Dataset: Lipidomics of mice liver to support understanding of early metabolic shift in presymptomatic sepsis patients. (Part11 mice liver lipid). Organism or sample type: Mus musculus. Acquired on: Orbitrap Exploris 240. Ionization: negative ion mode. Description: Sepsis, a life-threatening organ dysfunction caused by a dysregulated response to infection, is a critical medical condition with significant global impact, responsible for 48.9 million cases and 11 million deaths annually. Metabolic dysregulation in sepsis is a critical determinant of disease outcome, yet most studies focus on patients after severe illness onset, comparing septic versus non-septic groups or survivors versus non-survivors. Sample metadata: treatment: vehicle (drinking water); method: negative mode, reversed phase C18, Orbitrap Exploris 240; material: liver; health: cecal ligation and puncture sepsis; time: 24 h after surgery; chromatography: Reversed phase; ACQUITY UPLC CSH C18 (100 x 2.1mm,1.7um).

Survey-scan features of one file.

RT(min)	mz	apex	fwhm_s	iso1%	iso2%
21.02	1064.810	1.3e5	5	-	-
21.02	764.847	1.3e5	7	-	-
21.02	203.074	1.3e5	10	-	-
21.02	1006.777	1.2e5	7	62	-
21.02	201.071	1.2e5	9	-	-
21.02	920.806	1.1e5	9	-	-
21.02	1126.777	1.0e5	6	-	-
21.02	736.828	8.8e4	6	-	-
21.02	1116.754	7.8e4	7	-	-
21.02	227.494	7.7e4	9	-	-
21.03	786.841	4.7e5	6	-	-
21.03	430.928	4.4e5	7	22	15
21.03	854.829	4.2e5	5	34	29
21.03	203.087	3.4e5	14	-	-
21.03	922.816	3.2e5	5	39	-
21.03	400.909	2.4e5	5	-	-
21.03	734.829	2.3e5	6	-	-
21.03	938.791	1.7e5	6	-	-
21.03	332.922	1.7e5	6	-	-
21.03	824.809	1.7e5	5	-	-
21.03	1058.792	1.7e5	4	-	-
21.03	870.804	1.7e5	7	68	-
21.03	688.833	1.7e5	4	-	-
21.03	776.816	1.6e5	4	-	-
21.03	950.763	1.5e5	7	-	-
21.03	756.821	1.4e5	7	-	-
21.03	896.809	1.3e5	5	-	-
21.03	1018.750	1.2e5	5	-	-
21.03	958.780	1.2e5	5	-	-
21.03	264.934	1.1e5	7	-	-
21.03	988.788	1.0e5	7	-	-
21.03	620.846	1.0e5	6	-	-
21.03	552.858	1.0e5	5	-	-
21.03	1188.740	9.8e4	5	-	-
21.04	446.905	4.3e5	8	-	-
21.04	310.931	3.8e5	17	-	-
21.04	866.799	2.9e5	5	-	-
21.04	798.810	2.7e5	7	-	-
21.04	802.816	2.0e5	7	-	-
21.04	934.786	1.9e5	7	57	47
21.04	980.777	1.5e5	5	-	-
21.04	708.829	1.4e5	9	-	-
21.04	696.860	1.3e5	9	-	-
21.04	610.827	1.3e5	6	-	-
21.04	1064.745	1.3e5	6	-	-
21.04	678.814	1.1e5	6	-	-
21.04	916.800	1.1e5	5	-	-
21.04	848.811	1.1e5	7	-	-
21.04	1012.734	9.6e4	4	-	-
21.04	886.777	9.0e4	5	-	-
21.04	1200.711	8.8e4	3	-	-
21.04	408.933	8.6e4	14	-	-
21.04	1074.765	8.3e4	5	-	-
21.04	800.806	7.5e4	10	-	-
21.05	254.917	3.1e5	10	-	-
21.05	666.841	2.3e5	6	-	-
21.05	662.841	2.3e5	4	-	-
21.05	594.854	2.2e5	6	-	-
21.05	928.772	2.1e5	5	-	-
21.05	792.795	1.7e5	7	-	-
21.05	530.867	1.5e5	7	-	-
21.05	746.800	1.4e5	7	-	-
21.05	644.850	1.4e5	16	-	-
21.05	628.873	1.4e5	11	-	-
21.05	882.775	1.4e5	5	40	-
21.05	780.825	1.2e5	8	-	-
21.05	996.760	1.2e5	6	-	-
21.05	892.796	1.2e5	7	-	-
21.05	572.855	1.2e5	11	-	-
21.05	954.767	8.5e4	4	-	-
21.05	674.861	8.4e4	8	-	-
21.05	940.741	8.2e4	5	-	-
21.06	526.867	2.4e5	6	-	-
21.06	458.880	2.1e5	7	-	-
21.06	390.892	2.1e5	8	-	-
21.06	598.854	1.8e5	8	-	-
21.06	724.810	1.6e5	8	-	-
21.06	656.825	1.6e5	8	-	-
21.06	814.789	1.3e5	6	-	-
21.06	844.803	1.2e5	10	54	-
21.06	818.790	8.8e4	5	-	-
21.06	906.777	8.0e4	7	-	-
21.06	872.751	7.4e4	5	-	-
21.07	860.784	1.6e5	4	-	-
21.07	712.838	1.1e5	17	-	-
21.08	322.904	2.5e5	9	-	-
21.08	420.841	1.5e5	6	-	-
21.08	488.829	7.5e4	3	-	-
21.10	588.837	1.3e5	10	-	-
21.10	504.868	1.0e5	15	-	-
21.12	560.886	1.1e5	17	-	-
21.12	204.940	8.2e4	10	-	-
21.13	452.862	1.3e5	14	-	-
21.13	520.850	1.2e5	13	-	-
21.14	260.873	8.6e4	12	-	-
21.15	239.949	2.9e5	3	-	-
21.15	352.854	1.5e5	9	-	-
21.15	241.946	1.2e5	6	-	-
21.15	650.808	7.9e4	16	-	-
21.15	436.883	7.4e4	10	-	-
